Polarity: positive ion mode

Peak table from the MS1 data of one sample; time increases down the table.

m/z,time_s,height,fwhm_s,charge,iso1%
358.701,114,6.5e3,2,-,-
707.053,114,4.4e3,3,1,48
263.068,114,1.8e4,2,-,-
272.021,114,4.9e3,3,-,-
210.051,114,4.6e3,3,-,-
486.283,114,4.2e3,3,2,51
91.054,114,2.5e4,2,1,7
572.138,114,2.4e4,2,-,-
119.072,114,2.0e4,2,-,-
267.029,114,1.8e4,3,-,-
333.991,114,1.4e4,3,1,10
131.049,114,1.4e4,2,-,-
204.033,114,1.4e4,3,-,-
93.070,114,1.2e4,2,-,-
302.001,114,1.2e4,3,1,11
534.192,114,1.2e4,2,1,27
188.068,114,1.2e4,3,-,-
77.039,114,1.1e4,2,-,-
453.064,114,1.1e4,2,1,22
391.092,114,8.7e3,2,-,-
286.574,114,7.8e3,2,-,-
245.061,114,7.8e3,3,-,-
388.085,114,7.7e3,2,2,44
117.056,114,7.2e3,2,-,-
233.552,114,5.6e3,2,-,-
467.080,114,5.4e3,2,-,-
385.084,114,4.3e3,2,-,-
564.148,114,4.2e3,2,2,74
518.214,114,3.9e3,2,-,-
487.043,114,3.8e3,3,-,-
556.164,114,3.8e3,1,2,55
470.625,114,3.7e3,2,-,-
621.333,115,2.0e4,2,1,26
234.059,115,1.1e4,3,1,26
391.097,115,8.4e3,2,-,-
651.345,115,4.7e3,3,-,-
352.000,115,4.2e3,3,-,-
279.096,115,7.4e3,3,-,-
439.596,115,5.0e3,2,-,-
592.610,115,4.2e3,3,-,-
629.136,115,4.1e3,3,-,-
573.142,116,1.3e4,2,1,19
589.138,116,9.6e3,2,1,20
372.102,116,3.8e3,2,-,-
306.049,116,8.5e3,2,-,-
414.270,116,5.4e3,3,-,-
462.101,116,5.3e3,2,-,-
357.247,116,4.3e3,3,-,-
617.203,116,1.9e4,1,-,-
298.115,116,1.3e4,2,1,15
479.289,116,1.2e4,2,2,54
440.089,116,9.3e3,2,2,33
421.757,116,5.3e3,2,2,45
207.640,116,3.8e3,3,-,-
490.281,117,6.4e3,2,2,52
457.733,117,5.7e3,1,2,56
244.165,117,5.3e3,2,-,-
459.062,117,4.6e3,2,-,-
600.606,117,3.9e3,3,-,-
600.065,117,3.7e3,2,-,-
581.098,117,3.6e3,3,2,49
483.274,117,1.7e4,2,2,57
285.169,117,1.2e4,2,2,38
440.967,117,5.6e3,2,2,39
308.687,117,4.9e3,2,-,-
441.217,117,4.7e3,2,-,-
587.619,117,4.5e3,2,3,85
494.263,117,4.4e3,2,-,-
474.272,117,4.2e3,3,1,44
309.189,117,4.0e3,2,-,-
322.229,117,4.0e3,2,2,33
364.706,117,1.4e4,2,1,11
392.712,117,8.7e3,2,2,38
381.721,117,7.9e3,2,2,45
304.160,117,5.8e3,2,-,-
474.263,117,4.2e3,3,-,-
401.214,117,3.8e3,2,-,-
262.083,118,9.8e3,3,-,-
297.137,118,8.4e3,2,-,-
386.690,118,8.3e3,2,2,42
375.697,118,5.9e3,2,2,37
480.257,118,4.3e3,2,-,-
250.093,118,2.0e4,2,-,-
342.165,118,8.2e3,2,-,-
412.698,118,6.9e3,2,2,49
365.213,118,4.3e3,3,2,37
263.596,118,1.1e4,2,2,20
335.516,118,5.7e3,2,-,-
306.541,118,5.3e3,2,2,24
502.765,118,4.9e3,3,2,56
574.127,119,1.2e4,2,-,-
409.894,119,5.6e3,2,-,-
310.128,119,4.8e3,2,-,-
305.085,119,1.4e4,2,1,13
257.979,119,9.7e3,4,-,-
515.321,119,5.3e3,2,-,-
408.224,119,2.5e4,2,2,36
498.230,119,2.0e4,2,2,46
328.693,119,1.1e4,2,2,44
430.203,119,9.3e3,2,2,41
506.213,119,9.3e3,2,2,47
465.705,119,9.0e3,2,2,44
265.080,119,9.0e3,2,-,-
443.721,119,8.2e3,2,2,38
427.194,119,8.0e3,2,2,35
523.227,119,7.7e3,2,2,57
350.705,119,6.8e3,3,2,43
419.212,119,6.5e3,2,2,42
534.216,119,6.2e3,2,2,44
337.812,119,5.9e3,2,3,56
517.204,119,4.7e3,2,2,55
285.134,119,4.7e3,2,-,-
368.722,119,4.1e3,2,2,44
454.711,119,4.1e3,2,2,54
487.237,120,2.5e4,2,2,54
520.210,120,6.9e3,3,2,51
973.467,120,3.8e3,2,-,-
146.059,120,1.2e4,2,-,-
192.064,120,7.4e3,3,-,-
202.014,120,6.5e3,97,-,-
174.054,120,5.7e3,3,-,-
349.227,120,5.7e3,2,2,42
292.685,120,4.3e3,2,-,-
601.767,120,9.2e3,2,1,22
546.805,121,2.1e4,2,2,62
377.523,121,7.2e3,2,3,53
565.778,121,6.4e3,2,2,50
612.759,121,6.3e3,2,2,65
567.288,121,5.6e3,2,-,-
398.207,121,4.8e3,3,-,-
586.318,121,4.4e3,2,-,-
557.798,121,3.8e3,3,-,-
316.054,121,2.4e4,1,-,-
273.955,121,2.0e4,25,-,-
198.939,121,1.3e4,1,-,-
407.213,121,9.5e3,1,-,-
141.001,121,9.1e3,22,-,-
88.023,121,8.4e3,1,-,-
101.949,121,4.1e3,3,-,-
381.701,121,2.4e4,2,2,33
374.876,121,5.8e3,2,-,-
203.034,122,1.0e4,25,-,-
427.224,122,1.8e4,2,2,45
370.731,122,5.7e3,2,-,-
118.122,122,5.5e3,18,-,-
315.187,122,4.6e3,3,-,-
326.144,122,3.9e3,2,-,-
329.673,122,1.2e4,3,2,31
394.221,122,9.5e3,2,2,39
353.194,122,4.2e3,3,-,-
467.257,123,5.0e3,2,-,-
140.998,123,4.8e3,6,-,-
472.241,123,1.4e4,2,1,23
290.944,123,9.1e3,128,-,-
566.765,123,6.5e3,2,2,46
324.682,123,6.1e3,3,-,-
400.206,123,4.5e3,2,-,-
438.741,123,3.9e3,2,-,-
139.018,124,1.3e4,128,-,-
411.197,124,7.6e3,2,2,41
247.128,124,5.5e3,2,-,-
185.022,124,1.2e4,72,-,-
274.965,124,3.9e3,10,-,-
145.001,124,3.7e3,4,-,-
257.979,124,1.0e4,7,-,-
295.127,124,7.2e3,2,-,-
539.799,125,4.4e3,2,2,58
360.201,125,1.8e4,2,3,58
318.168,125,1.2e4,2,2,35
635.324,125,6.3e3,2,1,29
679.291,125,4.5e3,2,1,28
340.147,125,3.9e3,2,-,-
496.250,125,3.8e3,2,3,88
279.092,125,6.7e3,25,-,-
469.724,126,4.4e3,2,2,39
404.213,126,4.0e3,2,-,-
441.203,126,3.9e3,2,-,-
438.720,126,4.5e3,2,-,-
403.717,126,5.2e3,2,-,-
343.233,126,4.0e3,2,-,-
221.656,127,1.1e4,3,-,-
242.100,127,1.0e4,3,-,-
439.185,127,5.3e3,2,-,-
181.071,127,4.4e3,2,-,-
383.025,127,3.7e3,2,-,-
195.122,127,7.0e3,2,-,-
70.013,127,5.5e3,99,-,-
233.077,127,5.3e3,2,-,-
165.047,127,4.1e3,18,-,-
449.204,128,4.6e3,2,-,-
367.704,128,1.6e4,2,2,35
367.956,128,1.2e4,2,-,-
489.936,128,1.1e4,2,3,83
231.141,128,7.8e3,2,-,-
377.690,128,7.7e3,2,2,37
301.695,128,4.5e3,2,-,-
359.209,128,4.0e3,5,-,-
252.071,129,5.0e3,2,-,-
290.428,129,4.6e3,2,-,-
300.688,129,4.5e3,2,2,44
